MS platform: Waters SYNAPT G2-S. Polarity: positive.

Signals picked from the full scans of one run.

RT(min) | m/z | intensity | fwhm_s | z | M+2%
0.73 | 385.201 | 5.8e2 | 42 | - | -
0.77 | 333.138 | 5.5e2 | 3 | - | -
0.78 | 1058.288 | 5.9e2 | 16 | - | -
0.78 | 386.116 | 5.0e2 | 13 | - | -
0.82 | 402.401 | 7.5e2 | 20 | - | -
0.82 | 544.903 | 5.4e2 | 26 | - | -
0.82 | 539.152 | 6.7e2 | 2 | - | -
0.82 | 280.091 | 5.4e2 | 26 | - | -
0.85 | 348.317 | 8.0e2 | 8 | - | -
0.86 | 376.351 | 5.6e2 | 16 | - | -
0.87 | 341.012 | 6.2e2 | 20 | - | -
0.87 | 356.063 | 5.2e2 | 48 | - | -
0.88 | 570.586 | 9.4e2 | 13 | - | -
0.88 | 984.250 | 9.3e2 | 18 | - | -
0.88 | 96.920 | 9.3e2 | 39 | - | -
0.88 | 516.232 | 6.3e2 | 14 | - | -
0.88 | 762.216 | 6.2e2 | 12 | - | -
0.88 | 614.176 | 5.6e2 | 15 | - | -
0.88 | 280.113 | 5.5e2 | 20 | - | -
0.88 | 408.173 | 5.3e2 | 11 | - | -
0.90 | 335.335 | 8.4e2 | 51 | - | -
0.90 | 346.340 | 5.7e2 | 16 | - | -
0.90 | 333.024 | 5.4e2 | 10 | - | -
1.00 | 613.173 | 1.0e3 | 7 | - | -
1.00 | 361.134 | 7.0e2 | 8 | - | -
1.01 | 226.103 | 8.6e2 | 10 | - | -
1.03 | 613.168 | 9.6e2 | 4 | - | -
1.03 | 460.467 | 5.5e2 | 18 | - | -
1.03 | 329.100 | 6.3e2 | 3 | - | -
1.04 | 538.160 | 8.1e2 | 2 | - | -
1.04 | 351.149 | 9.6e2 | 22 | - | -
1.04 | 835.235 | 7.6e2 | 2 | - | -
1.04 | 1059.274 | 5.5e2 | 12 | - | -
1.05 | 478.215 | 5.0e2 | 7 | - | -
1.06 | 215.252 | 5.2e2 | 18 | - | -
1.06 | 985.256 | 5.0e2 | 9 | - | -
1.07 | 429.082 | 9.7e2 | 4 | - | -
1.07 | 688.178 | 6.4e2 | 4 | - | -
1.10 | 364.134 | 5.7e2 | 7 | - | -
1.11 | 510.246 | 7.9e2 | 25 | - | -
1.11 | 488.501 | 5.9e2 | 27 | - | -
1.11 | 111.091 | 5.8e2 | 8 | - | -
1.11 | 544.902 | 6.0e2 | 6 | - | -
1.12 | 1132.295 | 9.2e2 | 9 | - | -
1.12 | 96.921 | 8.6e2 | 14 | - | -
1.12 | 333.142 | 5.9e2 | 6 | - | -
1.12 | 407.184 | 5.6e2 | 8 | - | -
1.17 | 467.194 | 7.2e2 | 4 | - | -
1.18 | 909.249 | 8.8e2 | 5 | - | -
1.19 | 449.341 | 6.7e2 | 4 | - | -
1.19 | 763.205 | 5.3e2 | 12 | - | -
1.19 | 532.235 | 5.0e2 | 6 | - | -
1.20 | 376.252 | 1.1e3 | 4 | - | -
1.20 | 115.956 | 9.0e2 | 14 | - | -
1.20 | 614.169 | 5.8e2 | 15 | - | -
1.20 | 710.182 | 4.9e2 | 6 | - | -
1.22 | 281.046 | 1.0e3 | 4 | - | -
1.22 | 532.228 | 6.5e2 | 24 | - | -
1.22 | 439.210 | 5.0e2 | 29 | - | -
1.23 | 408.172 | 6.8e2 | 12 | - | -
1.23 | 343.292 | 5.7e2 | 2 | - | -
1.23 | 544.905 | 4.9e2 | 8 | - | -
1.23 | 346.125 | 1.0e3 | 27 | - | -
1.28 | 158.094 | 9.3e2 | 6 | - | -
1.28 | 516.233 | 7.3e2 | 39 | - | -
1.28 | 337.138 | 5.7e2 | 3 | - | -
1.28 | 388.386 | 8.1e2 | 6 | - | -
1.28 | 762.213 | 7.7e2 | 6 | - | -
1.28 | 460.471 | 7.4e2 | 13 | - | -
1.28 | 533.874 | 7.0e2 | 9 | 1 | -
1.28 | 547.908 | 6.6e2 | 13 | - | -
1.28 | 288.763 | 5.2e2 | 10 | - | -
1.28 | 327.375 | 5.1e2 | 21 | - | -
1.29 | 226.105 | 7.3e2 | 14 | - | -
1.29 | 152.068 | 5.5e2 | 10 | - | -
1.29 | 302.100 | 5.4e2 | 20 | - | -
1.32 | 910.246 | 6.6e2 | 12 | - | -
1.32 | 515.224 | 4.9e2 | 8 | - | -
1.32 | 304.736 | 4.9e2 | 13 | - | -
1.37 | 948.269 | 8.5e2 | 5 | 1 | -
1.37 | 947.271 | 8.4e2 | 10 | - | -
1.37 | 874.248 | 5.5e2 | 28 | - | -
1.37 | 875.251 | 5.2e2 | 12 | - | -
1.39 | 103.954 | 6.4e2 | 7 | - | -
1.41 | 343.161 | 9.5e2 | 3 | 1 | -
1.41 | 836.213 | 7.8e2 | 19 | 1 | -
1.41 | 333.145 | 6.2e2 | 18 | - | -
1.41 | 873.247 | 6.0e2 | 7 | - | -
1.45 | 154.084 | 9.9e2 | 18 | - | -
1.45 | 910.237 | 9.7e2 | 20 | - | -
1.45 | 114.891 | 8.9e2 | 31 | - | -
1.45 | 231.111 | 7.2e2 | 3 | - | -
1.45 | 376.348 | 9.3e2 | 6 | - | -
1.45 | 596.190 | 8.7e2 | 5 | 1 | -
1.45 | 346.304 | 8.2e2 | 4 | - | -
1.45 | 544.898 | 5.6e2 | 9 | - | -
1.45 | 364.315 | 5.2e2 | 11 | - | -
1.48 | 270.310 | 5.6e2 | 6 | - | -
1.48 | 1054.259 | 5.3e2 | 12 | - | -
1.49 | 286.305 | 1.1e3 | 8 | - | -
1.49 | 338.156 | 9.0e2 | 10 | - | -
1.54 | 83.084 | 7.9e2 | 9 | - | -
1.54 | 59.059 | 7.6e2 | 11 | - | -
1.54 | 1024.278 | 5.4e2 | 7 | - | -
1.54 | 526.887 | 5.0e2 | 10 | - | -
1.60 | 527.883 | 8.6e2 | 6 | - | -
1.61 | 352.207 | 8.4e2 | 17 | - | -
1.61 | 768.234 | 5.5e2 | 13 | - | -
1.63 | 187.141 | 9.2e2 | 10 | - | -
1.63 | 124.023 | 7.6e2 | 12 | - | -
1.65 | 98.960 | 5.5e2 | 18 | - | -
1.65 | 129.100 | 5.2e2 | 11 | - | -
1.65 | 581.282 | 5.0e2 | 10 | - | -
1.65 | 909.246 | 9.8e2 | 2 | - | -
1.65 | 225.155 | 7.7e2 | 6 | - | -
1.65 | 686.196 | 7.9e2 | 3 | - | -
1.66 | 128.116 | 9.0e2 | 15 | - | -
1.66 | 1058.268 | 8.0e2 | 1 | - | -
1.66 | 1132.300 | 5.4e2 | 6 | - | -
1.66 | 983.265 | 8.9e2 | 2 | - | -
1.66 | 543.911 | 7.3e2 | 8 | - | -
1.66 | 474.863 | 6.5e2 | 4 | - | -
1.66 | 721.496 | 5.1e2 | 2 | - | -
1.67 | 559.937 | 6.1e2 | 9 | - | -
1.67 | 183.110 | 5.4e2 | 9 | - | -
1.67 | 1056.290 | 6.8e2 | 2 | - | -
1.67 | 135.042 | 5.0e2 | 12 | - | -
1.68 | 949.265 | 6.1e2 | 2 | - | -
1.68 | 510.246 | 5.6e2 | 12 | - | -
1.68 | 337.137 | 5.3e2 | 3 | - | -
1.69 | 195.117 | 6.2e2 | 6 | - | -
1.69 | 910.233 | 5.6e2 | 2 | - | -
1.70 | 422.186 | 9.7e2 | 17 | - | -
1.70 | 211.141 | 5.8e2 | 4 | - | -
1.70 | 836.227 | 5.1e2 | 1 | - | -
1.71 | 139.121 | 6.6e2 | 7 | - | -
1.71 | 337.132 | 5.8e2 | 3 | - | -
1.71 | 198.155 | 4.9e2 | 5 | - | -
1.77 | 324.139 | 6.3e2 | 6 | - | -
1.77 | 124.023 | 5.9e2 | 4 | - | -
1.77 | 417.159 | 5.8e2 | 2 | - | -
1.77 | 762.199 | 6.6e2 | 1 | - | -
1.77 | 836.230 | 5.7e2 | 5 | - | -
1.78 | 466.221 | 5.6e2 | 5 | - | -
1.79 | 355.065 | 9.6e2 | 4 | - | -
1.79 | 1059.271 | 7.2e2 | 8 | - | -
1.79 | 535.876 | 6.7e2 | 4 | - | -
1.79 | 548.899 | 5.3e2 | 3 | 1 | -
1.87 | 873.248 | 5.3e2 | 18 | - | -
1.87 | 1022.286 | 5.6e2 | 2 | - | -
1.89 | 688.186 | 5.8e2 | 2 | - | -
1.90 | 753.225 | 6.1e2 | 6 | - | -
1.90 | 111.091 | 5.4e2 | 4 | - | -
1.90 | 581.282 | 5.2e2 | 9 | - | -
1.92 | 949.271 | 7.4e2 | 3 | - | -
1.92 | 281.044 | 6.8e2 | 2 | - | -
1.94 | 710.192 | 7.3e2 | 7 | 1 | -
1.94 | 949.262 | 5.0e2 | 5 | - | -
1.94 | 202.176 | 9.9e2 | 2 | - | -
1.94 | 280.092 | 5.0e2 | 24 | - | -
1.95 | 985.255 | 5.6e2 | 42 | - | -
1.95 | 689.189 | 5.2e2 | 4 | - | -
1.95 | 435.172 | 4.9e2 | 5 | - | -
1.97 | 688.179 | 6.3e2 | 2 | - | -
1.97 | 337.135 | 5.9e2 | 17 | - | -
1.98 | 337.139 | 6.8e2 | 8 | - | -
1.98 | 280.113 | 6.6e2 | 15 | - | -
1.99 | 346.125 | 9.3e2 | 12 | - | -
1.99 | 338.157 | 5.5e2 | 8 | - | -
2.00 | 721.493 | 5.1e2 | 7 | - | -
2.02 | 766.255 | 7.5e2 | 6 | 1 | -
2.02 | 1059.261 | 5.1e2 | 4 | - | -
2.05 | 191.070 | 6.4e2 | 11 | - | -
2.09 | 395.189 | 8.5e2 | 6 | - | -
2.09 | 947.268 | 6.3e2 | 12 | - | -
2.11 | 710.186 | 8.0e2 | 10 | 1 | -
2.12 | 429.080 | 8.7e2 | 7 | - | -
2.12 | 1057.285 | 8.0e2 | 8 | - | -
2.12 | 503.097 | 7.4e2 | 8 | - | -
2.12 | 96.921 | 7.0e2 | 3 | - | -
2.14 | 378.159 | 8.8e2 | 7 | 1 | -
2.14 | 147.008 | 5.4e2 | 10 | - | -
2.14 | 522.590 | 5.0e2 | 7 | - | -
2.14 | 408.172 | 5.6e2 | 27 | - | -
2.14 | 488.501 | 1.1e3 | 5 | - | -
2.14 | 269.094 | 1.0e3 | 20 | - | -
2.14 | 528.501 | 8.1e2 | 2 | 1 | -
2.14 | 483.246 | 6.6e2 | 20 | - | -
2.14 | 504.097 | 5.2e2 | 15 | - | -
2.14 | 943.288 | 4.9e2 | 6 | - | -
2.15 | 766.249 | 6.9e2 | 3 | - | -
2.15 | 434.192 | 6.8e2 | 16 | - | -
2.15 | 158.093 | 6.3e2 | 15 | - | -
2.15 | 324.143 | 6.1e2 | 14 | - | -
2.15 | 550.901 | 5.5e2 | 11 | - | -
2.15 | 80.947 | 1.0e3 | 4 | - | -
2.15 | 529.878 | 9.1e2 | 4 | 1 | 55
2.15 | 341.010 | 5.6e2 | 22 | - | -
2.15 | 554.279 | 5.4e2 | 4 | - | -
2.15 | 366.403 | 5.4e2 | 14 | - | -
